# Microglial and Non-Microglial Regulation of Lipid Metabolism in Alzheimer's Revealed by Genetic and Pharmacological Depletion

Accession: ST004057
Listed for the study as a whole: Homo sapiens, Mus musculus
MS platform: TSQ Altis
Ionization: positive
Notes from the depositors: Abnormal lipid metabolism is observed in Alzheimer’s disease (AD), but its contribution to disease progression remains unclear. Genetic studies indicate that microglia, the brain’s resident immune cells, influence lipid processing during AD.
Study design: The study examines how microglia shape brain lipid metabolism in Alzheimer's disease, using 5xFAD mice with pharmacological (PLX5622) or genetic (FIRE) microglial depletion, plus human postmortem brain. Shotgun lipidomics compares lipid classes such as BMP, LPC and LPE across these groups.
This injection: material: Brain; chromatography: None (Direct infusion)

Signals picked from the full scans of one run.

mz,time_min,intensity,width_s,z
626.1,6.61,2.5e5,8,-
710.7,6.61,2.4e5,6,-
745.1,6.61,2.3e5,6,-
908.0,6.61,2.0e5,8,-
822.0,6.62,2.6e5,7,-
977.9,6.62,2.5e5,8,1
721.6,6.62,2.4e5,10,-
939.9,6.62,2.3e5,15,-
879.0,6.62,2.3e5,16,-
914.9,6.62,2.1e5,21,-
943.1,6.62,2.1e5,8,-
939.0,6.62,1.9e5,6,-
985.1,6.62,1.6e5,5,-
727.8,6.63,2.8e5,16,-
603.9,6.63,2.8e5,10,-
846.0,6.63,2.7e5,15,-
667.7,6.63,2.7e5,7,-
646.3,6.63,2.3e5,31,-
700.0,6.63,1.9e5,8,-
631.1,6.65,3.0e5,10,-
677.5,6.65,2.9e5,14,-
713.5,6.65,2.8e5,17,-
858.3,6.65,2.8e5,17,-
659.2,6.65,2.8e5,30,-
911.6,6.65,2.7e5,50,-
963.6,6.65,2.4e5,28,-
856.9,6.65,2.2e5,14,-
997.1,6.65,2.1e5,9,-
906.0,6.65,1.8e5,8,-
642.7,6.66,2.8e5,10,-
616.9,6.66,2.7e5,26,-
944.0,6.66,2.7e5,6,-
875.1,6.66,2.2e5,10,-
921.1,6.67,2.8e5,6,1
614.9,6.67,2.6e5,11,-
956.6,6.67,2.4e5,7,-
986.2,6.67,2.4e5,27,-
894.9,6.67,2.4e5,14,-
656.5,6.67,2.4e5,9,-
959.3,6.67,2.0e5,13,-
994.2,6.67,1.8e5,10,-
949.6,6.69,2.6e5,9,1
628.9,6.70,2.6e5,8,-
627.0,6.70,2.6e5,4,-
666.9,6.70,2.3e5,33,-
887.3,6.70,2.3e5,13,-
955.8,6.70,1.3e5,12,-
762.2,6.71,2.8e5,6,-
910.7,6.71,2.5e5,11,-
876.0,6.71,2.5e5,5,-
973.7,6.71,2.2e5,14,1
909.9,6.71,2.1e5,8,-
967.4,6.71,2.0e5,14,-
993.2,6.71,1.8e5,8,-
729.5,6.73,2.6e5,9,-
622.2,6.73,2.5e5,10,-
684.9,6.73,2.5e5,19,-
649.7,6.73,2.3e5,10,-
616.1,6.73,1.8e5,6,-
963.4,6.73,1.8e5,10,-
697.9,6.74,2.7e5,4,-
619.0,6.74,2.5e5,26,-
618.0,6.74,2.1e5,22,-
859.2,6.74,2.1e5,25,-
645.1,6.75,2.8e5,11,-
659.4,6.75,2.4e5,6,-
919.9,6.75,2.3e5,5,-
932.2,6.75,2.1e5,8,1
891.1,6.75,1.8e5,3,-
715.8,6.77,2.4e5,18,-
626.6,6.77,2.2e5,9,-
912.9,6.77,1.8e5,11,-
957.9,6.77,1.7e5,12,-
671.9,6.77,1.6e5,7,-
759.8,6.78,3.0e5,6,-
620.8,6.78,2.9e5,11,-
825.1,6.78,2.7e5,13,-
863.9,6.78,2.4e5,7,-
827.9,6.78,2.2e5,4,-
885.0,6.78,1.9e5,15,-
750.9,6.79,2.9e5,10,-
915.7,6.79,2.6e5,14,-
920.8,6.79,2.1e5,5,-
888.9,6.79,1.7e5,6,-
992.5,6.81,3.0e5,12,-
613.2,6.81,2.5e5,14,-
662.6,6.81,2.3e5,6,-
895.3,6.81,2.3e5,11,-
961.5,6.81,2.3e5,18,-
941.1,6.81,2.1e5,10,-
992.0,6.81,2.1e5,5,-
952.0,6.81,1.5e5,12,-
720.4,6.82,2.6e5,16,-
744.1,6.82,2.5e5,11,-
900.1,6.82,2.2e5,13,-
658.0,6.82,2.1e5,7,-
608.2,6.82,1.9e5,9,-
843.7,6.83,2.8e5,10,-
645.9,6.83,2.5e5,10,-
990.6,6.83,2.2e5,17,-
